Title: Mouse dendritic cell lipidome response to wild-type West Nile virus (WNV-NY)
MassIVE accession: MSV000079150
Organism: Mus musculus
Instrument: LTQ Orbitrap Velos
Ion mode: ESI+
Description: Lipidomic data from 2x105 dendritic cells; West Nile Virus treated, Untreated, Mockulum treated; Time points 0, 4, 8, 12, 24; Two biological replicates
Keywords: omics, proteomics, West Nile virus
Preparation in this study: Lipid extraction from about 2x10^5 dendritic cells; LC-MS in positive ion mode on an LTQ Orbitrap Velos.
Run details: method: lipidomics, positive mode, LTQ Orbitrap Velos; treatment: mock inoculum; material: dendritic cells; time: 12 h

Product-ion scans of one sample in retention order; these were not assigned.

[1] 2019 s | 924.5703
mz=286.163 int=16 / mz=460.274 int=31 /
mz=488.333 int=21 / mz=506.363 int=28 /
mz=555.125 int=11 / mz=562.352 int=14 /
mz=586.271 int=24 / mz=643.373 int=100 /
mz=667.488 int=7 / mz=676.544 int=9 /
mz=686.345 int=6 / mz=696.611 int=9 /
mz=715.653 int=9 / mz=837.601 int=15 /
mz=850.460 int=6 / mz=885.025 int=22 /
mz=893.193 int=28 / mz=894.525 int=54 /
mz=905.232 int=8 / mz=906.413 int=29 /
mz=917.020 int=7 / mz=919.940 int=7

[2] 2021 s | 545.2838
mz=325.153 int=5 / mz=435.138 int=100 /
mz=487.548 int=6 / mz=489.256 int=28 /
mz=527.481 int=13 / mz=528.504 int=5

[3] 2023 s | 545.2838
mz=404.040 int=6 / mz=435.193 int=100 /
mz=487.318 int=7 / mz=489.209 int=23 /
mz=527.602 int=10

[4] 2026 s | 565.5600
mz=91.909 int=19 / mz=113.072 int=18 /
mz=134.941 int=20 / mz=169.100 int=17 /
mz=221.910 int=21 / mz=223.052 int=35 /
mz=235.129 int=21 / mz=271.208 int=37 /
mz=276.838 int=21 / mz=279.117 int=46 /
mz=310.312 int=28 / mz=372.667 int=19 /
mz=377.096 int=42 / mz=436.333 int=21 /
mz=453.121 int=30 / mz=455.927 int=20 /
mz=459.973 int=23 / mz=509.189 int=100 /
mz=553.085 int=19 / mz=558.208 int=19

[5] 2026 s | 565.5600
mz=241.189 int=4 / mz=279.161 int=6 /
mz=282.294 int=59 / mz=283.267 int=100 /
mz=284.336 int=64 / mz=335.211 int=11 /
mz=453.154 int=4 / mz=509.170 int=79 /
mz=510.341 int=5

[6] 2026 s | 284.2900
mz=247.299 int=4 / mz=248.243 int=16 /
mz=249.197 int=55 / mz=266.229 int=29 /
mz=267.223 int=100

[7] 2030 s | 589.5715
mz=308.334 int=44 / mz=440.181 int=5 /
mz=449.436 int=100 / mz=571.677 int=21

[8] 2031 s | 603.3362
mz=166.024 int=53 / mz=183.043 int=22 /
mz=219.176 int=23 / mz=220.179 int=9 /
mz=229.004 int=46 / mz=241.158 int=5 /
mz=321.212 int=20 / mz=322.214 int=6 /
mz=339.221 int=8 / mz=379.109 int=20 /
mz=384.192 int=33 / mz=385.196 int=17 /
mz=435.172 int=100

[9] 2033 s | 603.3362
mz=321.273 int=7 / mz=384.164 int=5 /
mz=435.124 int=89 / mz=544.107 int=5 /
mz=545.242 int=100

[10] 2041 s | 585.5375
mz=220.196 int=15 / mz=221.079 int=20 /
mz=305.272 int=13 / mz=311.262 int=20 /
mz=312.293 int=10 / mz=313.251 int=16 /
mz=353.271 int=11 / mz=373.171 int=13 /
mz=374.181 int=9 / mz=378.232 int=11 /
mz=404.701 int=12 / mz=418.934 int=9 /
mz=522.309 int=23 / mz=525.275 int=9 /
mz=526.331 int=14 / mz=529.311 int=41 /
mz=530.232 int=8 / mz=550.213 int=15 /
mz=567.556 int=100 / mz=568.426 int=62 /
mz=573.516 int=13 / mz=576.770 int=7

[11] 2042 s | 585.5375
mz=218.845 int=22 / mz=304.244 int=20 /
mz=306.303 int=13 / mz=311.321 int=14 /
mz=323.327 int=13 / mz=327.390 int=9 /
mz=353.238 int=81 / mz=354.348 int=17 /
mz=357.268 int=15 / mz=372.116 int=11 /
mz=373.162 int=29 / mz=374.234 int=23 /
mz=453.029 int=13 / mz=522.454 int=11 /
mz=529.355 int=78 / mz=536.953 int=13 /
mz=540.709 int=18 / mz=549.413 int=13 /
mz=550.514 int=29 / mz=567.763 int=100 /
mz=568.403 int=86 / mz=577.252 int=19

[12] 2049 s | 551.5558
mz=265.195 int=4 / mz=270.282 int=50 /
mz=282.217 int=100 / mz=422.417 int=5 /
mz=479.462 int=5 / mz=495.305 int=11 /
mz=533.520 int=16 / mz=534.472 int=7

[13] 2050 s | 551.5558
mz=270.194 int=59 / mz=282.196 int=100 /
mz=282.956 int=4 / mz=479.452 int=6 /
mz=495.369 int=9 / mz=533.375 int=10 /
mz=534.527 int=7

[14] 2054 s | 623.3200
mz=147.118 int=3 / mz=148.121 int=1 /
mz=189.165 int=1 / mz=190.168 int=1 /
mz=244.999 int=2 / mz=295.111 int=1 /
mz=296.115 int=1 / mz=321.031 int=1 /
mz=322.034 int=1 / mz=377.094 int=2 /
mz=378.097 int=2 / mz=379.099 int=1 /
mz=433.157 int=11 / mz=434.160 int=21 /
mz=435.163 int=11 / mz=623.322 int=100

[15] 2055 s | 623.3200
mz=241.177 int=4 / mz=242.181 int=7 /
mz=271.181 int=8 / mz=272.246 int=8 /
mz=273.324 int=6 / mz=280.117 int=5 /
mz=311.332 int=7 / mz=335.290 int=6 /
mz=336.234 int=10 / mz=337.286 int=7 /
mz=361.145 int=7 / mz=377.161 int=5 /
mz=417.159 int=47 / mz=433.189 int=21 /
mz=434.160 int=30 / mz=435.254 int=13 /
mz=510.368 int=22 / mz=511.261 int=34 /
mz=565.548 int=4 / mz=566.330 int=26 /
mz=567.284 int=100 / mz=614.361 int=11

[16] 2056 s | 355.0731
mz=266.949 int=100 / mz=282.248 int=6 /
mz=283.230 int=8 / mz=285.118 int=7 /
mz=337.273 int=16 / mz=339.138 int=10 /
mz=355.071 int=22

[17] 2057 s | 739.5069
mz=203.145 int=5 / mz=219.095 int=69 /
mz=303.137 int=12 / mz=388.264 int=4 /
mz=521.330 int=100 / mz=522.306 int=6 /
mz=683.475 int=5 / mz=721.575 int=12

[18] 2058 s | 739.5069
mz=203.069 int=6 / mz=219.136 int=64 /
mz=303.223 int=11 / mz=388.283 int=5 /
mz=521.347 int=100 / mz=522.474 int=4 /
mz=683.534 int=4 / mz=721.514 int=10

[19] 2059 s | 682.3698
mz=264.273 int=8 / mz=283.264 int=5 /
mz=311.297 int=9 / mz=525.184 int=12 /
mz=581.245 int=100 / mz=619.299 int=14 /
mz=637.307 int=78

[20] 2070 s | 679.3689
mz=177.075 int=13 / mz=311.302 int=16 /
mz=327.138 int=31 / mz=345.230 int=11 /
mz=384.249 int=12 / mz=418.427 int=14 /
mz=449.384 int=20 / mz=460.321 int=11 /
mz=489.449 int=30 / mz=499.050 int=15 /
mz=505.276 int=13 / mz=535.606 int=16 /
mz=562.915 int=19 / mz=574.469 int=26 /
mz=593.447 int=16 / mz=612.107 int=25 /
mz=621.781 int=26 / mz=631.444 int=16 /
mz=653.495 int=23 / mz=656.031 int=11 /
mz=661.525 int=34 / mz=662.434 int=100

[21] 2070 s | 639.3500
mz=394.092 int=8 / mz=395.095 int=7 /
mz=526.188 int=10 / mz=527.189 int=27 /
mz=582.249 int=22 / mz=583.253 int=100

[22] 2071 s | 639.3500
mz=433.195 int=4 / mz=582.169 int=23 /
mz=583.244 int=100 / mz=584.230 int=4 /
mz=622.366 int=19

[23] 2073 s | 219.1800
mz=107.133 int=35 / mz=121.128 int=58 /
mz=141.146 int=100 / mz=149.127 int=44 /
mz=158.917 int=13 / mz=163.140 int=19 /
mz=179.071 int=5 / mz=201.205 int=71

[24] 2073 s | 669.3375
mz=175.017 int=4 / mz=181.027 int=55 /
mz=189.033 int=11 / mz=227.049 int=10 /
mz=245.096 int=16 / mz=257.059 int=5 /
mz=283.112 int=20 / mz=313.122 int=48 /
mz=369.185 int=100 / mz=501.147 int=5 /
mz=557.210 int=35 / mz=613.273 int=31 /
mz=669.336 int=7

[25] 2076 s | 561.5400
mz=193.109 int=12 / mz=255.087 int=14 /
mz=263.090 int=25 / mz=280.283 int=75 /
mz=282.276 int=29 / mz=291.327 int=13 /
mz=292.221 int=17 / mz=416.294 int=18 /
mz=435.864 int=15 / mz=477.473 int=12 /
mz=496.116 int=20 / mz=498.506 int=25 /
mz=501.465 int=19 / mz=502.248 int=21 /
mz=506.383 int=27 / mz=516.417 int=15 /
mz=526.457 int=45 / mz=529.166 int=13 /
mz=531.300 int=44 / mz=543.450 int=86 /
mz=544.544 int=100 / mz=550.203 int=60

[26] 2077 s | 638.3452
mz=337.026 int=4 / mz=393.089 int=10 /
mz=394.093 int=8 / mz=525.184 int=9 /
mz=526.187 int=27 / mz=581.246 int=14 /
mz=582.250 int=100

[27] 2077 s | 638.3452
mz=581.266 int=14 / mz=582.271 int=100 /
mz=621.322 int=12

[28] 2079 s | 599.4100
mz=120.982 int=4 / mz=179.049 int=8 /
mz=219.176 int=90 / mz=220.179 int=100 /
mz=221.182 int=39

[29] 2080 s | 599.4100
mz=219.159 int=83 / mz=220.171 int=100 /
mz=221.122 int=39 / mz=525.464 int=6 /
mz=526.397 int=8 / mz=582.257 int=42

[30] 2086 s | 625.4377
mz=219.148 int=63 / mz=311.302 int=21 /
mz=339.202 int=7 / mz=356.299 int=8 /
mz=362.099 int=7 / mz=363.076 int=7 /
mz=369.322 int=9 / mz=379.281 int=8 /
mz=406.233 int=13 / mz=407.284 int=30 /
mz=417.307 int=10 / mz=418.175 int=33 /
mz=419.190 int=36 / mz=437.253 int=8 /
mz=511.355 int=13 / mz=513.336 int=10 /
mz=542.418 int=10 / mz=568.319 int=23 /
mz=569.402 int=67 / mz=608.357 int=16 /
mz=616.978 int=7 / mz=625.435 int=100

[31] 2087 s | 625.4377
mz=219.160 int=100 / mz=283.193 int=16 /
mz=298.286 int=13 / mz=387.188 int=21 /
mz=406.189 int=14 / mz=407.276 int=25 /
mz=417.189 int=17 / mz=418.268 int=25 /
mz=419.284 int=45 / mz=436.188 int=15 /
mz=493.467 int=17 / mz=513.235 int=16 /
mz=553.535 int=12 / mz=565.575 int=14 /
mz=567.474 int=14 / mz=568.414 int=22 /
mz=569.338 int=72 / mz=580.169 int=12 /
mz=607.519 int=57 / mz=608.510 int=31 /
mz=613.486 int=13 / mz=616.797 int=21

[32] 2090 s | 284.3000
mz=150.115 int=4 / mz=199.218 int=5 /
mz=247.277 int=7 / mz=248.247 int=32 /
mz=249.261 int=57 / mz=266.274 int=55 /
mz=267.268 int=100

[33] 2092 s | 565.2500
mz=271.241 int=12 / mz=279.143 int=6 /
mz=282.222 int=6 / mz=283.185 int=7 /
mz=309.342 int=5 / mz=335.119 int=21 /
mz=453.195 int=8 / mz=509.192 int=100

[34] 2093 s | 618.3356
mz=271.194 int=22 / mz=277.785 int=14 /
mz=278.799 int=17 / mz=301.141 int=22 /
mz=336.361 int=22 / mz=369.427 int=54 /
mz=377.268 int=14 / mz=400.254 int=72 /
mz=453.381 int=19 / mz=460.522 int=21 /
mz=520.910 int=29 / mz=537.283 int=25 /
mz=546.282 int=16 / mz=558.350 int=18 /
mz=561.406 int=67 / mz=562.320 int=95 /
mz=563.234 int=35 / mz=575.114 int=14 /
mz=599.441 int=24 / mz=600.325 int=100 /
mz=601.328 int=50 / mz=609.937 int=23

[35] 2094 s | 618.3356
mz=280.037 int=17 / mz=336.201 int=21 /
mz=347.246 int=16 / mz=369.194 int=75 /
mz=370.002 int=14 / mz=434.218 int=37 /
mz=441.260 int=13 / mz=480.481 int=20 /
mz=501.889 int=20 / mz=528.441 int=16 /
mz=529.430 int=22 / mz=547.609 int=13 /
mz=555.496 int=22 / mz=561.442 int=56 /
mz=562.301 int=100 / mz=573.564 int=28 /
mz=583.378 int=19 / mz=584.372 int=19 /
mz=590.626 int=16 / mz=599.235 int=40 /
mz=600.404 int=88 / mz=601.530 int=70

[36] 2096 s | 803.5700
mz=203.124 int=11 / mz=204.204 int=9 /
mz=219.134 int=100 / mz=220.148 int=92 /
mz=221.206 int=19 / mz=357.265 int=4 /
mz=524.432 int=5 / mz=559.765 int=4 /
mz=618.488 int=6 / mz=646.324 int=5 /
mz=674.417 int=5 / mz=716.605 int=9 /
mz=730.472 int=13 / mz=745.581 int=8 /
mz=746.360 int=7 / mz=767.560 int=6 /
mz=785.087 int=10 / mz=785.817 int=15 /
mz=786.514 int=55 / mz=794.785 int=8

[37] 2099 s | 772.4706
mz=184.062 int=36 / mz=259.117 int=11 /
mz=297.357 int=26 / mz=471.216 int=11 /
mz=505.407 int=14 / mz=565.515 int=11 /
mz=569.342 int=13 / mz=603.165 int=15 /
mz=631.642 int=43 / mz=642.361 int=11 /
mz=647.547 int=11 / mz=680.671 int=11 /
mz=712.854 int=13 / mz=713.639 int=16 /
mz=714.559 int=19 / mz=716.451 int=26 /
mz=729.751 int=26 / mz=737.701 int=19 /
mz=741.911 int=14 / mz=743.531 int=12 /
mz=754.972 int=21 / mz=755.653 int=100

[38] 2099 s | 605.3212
mz=159.082 int=7 / mz=166.024 int=21 /
mz=167.028 int=6 / mz=168.029 int=5 /
mz=215.145 int=8 / mz=219.176 int=6 /
mz=220.180 int=11 / mz=223.054 int=15 /
mz=225.069 int=5 / mz=241.065 int=8 /
mz=271.208 int=21 / mz=279.117 int=71 /
mz=297.128 int=13 / mz=335.180 int=19 /
mz=343.089 int=6 / mz=361.099 int=5 /
mz=385.196 int=11 / mz=386.199 int=11 /
mz=399.152 int=9 / mz=493.197 int=8 /
mz=549.266 int=4 / mz=605.313 int=100

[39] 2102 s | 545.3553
mz=289.207 int=4 / mz=291.267 int=4 /
mz=356.170 int=41 / mz=369.401 int=11 /
mz=372.364 int=4 / mz=415.442 int=16 /
mz=461.218 int=6 / mz=480.094 int=4 /
mz=482.453 int=4 / mz=489.296 int=12 /
mz=498.323 int=6 / mz=499.666 int=7 /
mz=501.578 int=5 / mz=503.086 int=10 /
mz=510.456 int=8 / mz=513.315 int=100 /
mz=515.022 int=5 / mz=523.721 int=5 /
mz=527.433 int=38 / mz=528.616 int=21

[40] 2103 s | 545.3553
mz=217.063 int=5 / mz=325.331 int=9 /
mz=347.911 int=14 / mz=355.241 int=8 /
mz=356.198 int=41 / mz=357.245 int=4 /
mz=361.353 int=11 / mz=395.095 int=6 /
mz=398.347 int=7 / mz=401.963 int=5 /
mz=402.928 int=7 / mz=412.454 int=11 /
mz=449.432 int=5 / mz=482.453 int=12 /
mz=485.884 int=5 / mz=488.363 int=7 /
mz=489.238 int=25 / mz=509.560 int=14 /
mz=513.302 int=100 / mz=527.557 int=29 /
mz=528.548 int=7 / mz=543.386 int=4

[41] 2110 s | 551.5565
mz=239.248 int=5 / mz=270.198 int=43 /
mz=282.233 int=100 / mz=313.379 int=5 /
mz=323.291 int=5 / mz=422.491 int=5 /
mz=433.447 int=8 / mz=479.481 int=7 /
mz=495.334 int=16 / mz=533.468 int=12 /
mz=542.528 int=5

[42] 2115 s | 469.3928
mz=325.280 int=9 / mz=379.364 int=10 /
mz=397.347 int=100 / mz=413.126 int=9 /
mz=451.409 int=51

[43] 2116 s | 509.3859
mz=175.017 int=4 / mz=223.054 int=100 /
mz=241.064 int=15 / mz=279.117 int=18 /
mz=297.127 int=10 / mz=397.063 int=11 /
mz=437.327 int=4 / mz=453.126 int=28 /
mz=509.385 int=55

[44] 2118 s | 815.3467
mz=116.969 int=29 / mz=184.075 int=17 /
mz=195.038 int=100

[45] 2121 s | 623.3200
mz=241.274 int=5 / mz=242.179 int=5 /
mz=271.237 int=7 / mz=272.234 int=7 /
mz=273.223 int=7 / mz=335.215 int=7 /
mz=336.222 int=9 / mz=337.245 int=8 /
mz=361.180 int=5 / mz=417.168 int=44 /
mz=433.221 int=19 / mz=434.202 int=33 /
mz=435.232 int=12 / mz=509.249 int=4 /
mz=510.252 int=22 / mz=511.238 int=33 /
mz=566.370 int=31 / mz=567.321 int=100

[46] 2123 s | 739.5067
mz=219.113 int=26 / mz=303.138 int=14 /
mz=521.370 int=100 / mz=721.502 int=5

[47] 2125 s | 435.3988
mz=154.063 int=43 / mz=171.048 int=100 /
mz=417.337 int=10 / mz=418.372 int=74

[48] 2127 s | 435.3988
mz=154.079 int=42 / mz=171.153 int=100 /
mz=417.435 int=11 / mz=418.397 int=72

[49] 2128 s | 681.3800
mz=195.050 int=35 / mz=231.202 int=13 /
mz=311.231 int=33 / mz=312.181 int=15 /
mz=384.229 int=16 / mz=415.404 int=21 /
mz=427.745 int=13 / mz=535.389 int=14 /
mz=546.940 int=17 / mz=607.273 int=13 /
mz=620.279 int=14 / mz=621.759 int=47 /
mz=622.499 int=100 / mz=623.554 int=23 /
mz=626.840 int=14 / mz=636.189 int=35 /
mz=637.079 int=22 / mz=651.167 int=12 /
mz=663.413 int=94 / mz=664.419 int=46 /
mz=673.000 int=65 / mz=673.704 int=15

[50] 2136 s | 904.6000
mz=360.282 int=20 / mz=612.116 int=6 /
mz=630.137 int=15 / mz=631.651 int=5 /
mz=634.356 int=10 / mz=816.329 int=7 /
mz=820.626 int=10 / mz=831.261 int=8 /
mz=840.656 int=5 / mz=844.976 int=13 /
mz=868.487 int=6 / mz=869.717 int=23 /
mz=886.781 int=13 / mz=887.751 int=100

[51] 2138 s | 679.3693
mz=298.323 int=18 / mz=335.123 int=14 /
mz=398.441 int=13 / mz=403.253 int=9 /
mz=511.272 int=35 / mz=519.587 int=25 /
mz=522.497 int=13 / mz=531.325 int=18 /
mz=533.430 int=16 / mz=594.026 int=36 /
mz=595.217 int=10 / mz=619.584 int=26 /
mz=623.370 int=40 / mz=632.285 int=10 /
mz=635.051 int=18 / mz=643.232 int=15 /
mz=651.574 int=12 / mz=661.595 int=13 /
mz=662.686 int=100

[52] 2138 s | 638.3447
mz=337.027 int=4 / mz=353.190 int=7 /
mz=354.195 int=6 / mz=393.090 int=9 /
mz=394.094 int=8 / mz=525.182 int=9 /
mz=526.186 int=28 / mz=581.241 int=12 /
mz=582.249 int=100

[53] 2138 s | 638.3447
mz=581.326 int=21 / mz=582.298 int=100 /
mz=621.369 int=14

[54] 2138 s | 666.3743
mz=271.208 int=8 / mz=279.117 int=8 /
mz=335.180 int=12 / mz=453.126 int=7 /
mz=509.189 int=39 / mz=565.252 int=16 /
mz=621.315 int=100

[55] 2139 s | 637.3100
mz=353.190 int=6 / mz=393.089 int=8 /
mz=525.183 int=22 / mz=581.246 int=100 /
mz=637.302 int=27

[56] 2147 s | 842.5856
mz=259.197 int=49 / mz=377.280 int=26 /
mz=389.270 int=64 / mz=451.544 int=27 /
mz=464.152 int=37 / mz=500.859 int=27 /
mz=554.563 int=48 / mz=555.528 int=24 /
mz=559.654 int=32 / mz=604.489 int=33 /
mz=609.314 int=24 / mz=681.361 int=47 /
mz=689.293 int=52 / mz=708.556 int=27 /
mz=713.559 int=29 / mz=747.006 int=61 /
mz=785.088 int=25 / mz=798.573 int=34 /
mz=807.822 int=54 / mz=810.612 int=56 /
mz=824.614 int=61 / mz=825.746 int=100

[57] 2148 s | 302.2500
mz=161.142 int=9 / mz=162.012 int=13 /
mz=181.128 int=15 / mz=201.201 int=17 /
mz=202.220 int=25 / mz=218.169 int=9 /
mz=228.170 int=15 / mz=231.248 int=12 /
mz=240.224 int=27 / mz=242.156 int=10 /
mz=244.110 int=15 / mz=256.269 int=18 /
mz=257.226 int=8 / mz=259.227 int=9 /
mz=261.162 int=14 / mz=266.316 int=21 /
mz=283.302 int=10 / mz=284.161 int=78 /
mz=285.241 int=100

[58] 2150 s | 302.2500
mz=169.080 int=11 / mz=206.139 int=7 /
mz=208.201 int=13 / mz=220.973 int=11 /
mz=223.124 int=7 / mz=227.142 int=14 /
mz=234.142 int=12 / mz=240.253 int=7 /
mz=241.296 int=40 / mz=242.210 int=36 /
mz=242.987 int=10 / mz=248.110 int=6 /
mz=257.101 int=20 / mz=259.203 int=14 /
mz=273.291 int=21 / mz=285.165 int=100

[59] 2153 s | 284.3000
mz=96.096 int=5 / mz=102.126 int=5 /
mz=111.145 int=4 / mz=211.157 int=6 /
mz=214.237 int=5 / mz=222.989 int=5 /
mz=247.268 int=9 / mz=248.272 int=17 /
mz=249.290 int=45 / mz=266.218 int=49 /
mz=267.263 int=100

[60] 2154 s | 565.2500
mz=215.103 int=4 / mz=271.260 int=11 /
mz=279.131 int=7 / mz=282.350 int=4 /
mz=335.181 int=19 / mz=453.214 int=8 /
mz=509.200 int=100

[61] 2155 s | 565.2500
mz=215.158 int=4 / mz=271.220 int=11 /
mz=279.103 int=5 / mz=335.138 int=17 /
mz=453.240 int=6 / mz=509.188 int=100

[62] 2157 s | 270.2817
mz=99.061 int=7 / mz=109.092 int=17 /
mz=111.131 int=6 / mz=159.205 int=16 /
mz=163.030 int=12 / mz=164.178 int=6 /
mz=173.114 int=4 / mz=184.168 int=8 /
mz=186.177 int=12 / mz=196.184 int=12 /
mz=215.258 int=44 / mz=216.272 int=24 /
mz=222.148 int=4 / mz=228.189 int=100 /
mz=229.108 int=23 / mz=238.222 int=14 /
mz=242.297 int=11 / mz=252.231 int=36 /
mz=253.242 int=24

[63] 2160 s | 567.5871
mz=139.846 int=11 / mz=161.107 int=10 /
mz=283.264 int=36 / mz=284.269 int=71 /
mz=377.066 int=9 / mz=387.331 int=20 /
mz=405.340 int=100 / mz=495.416 int=16 /
mz=496.478 int=9 / mz=511.191 int=14
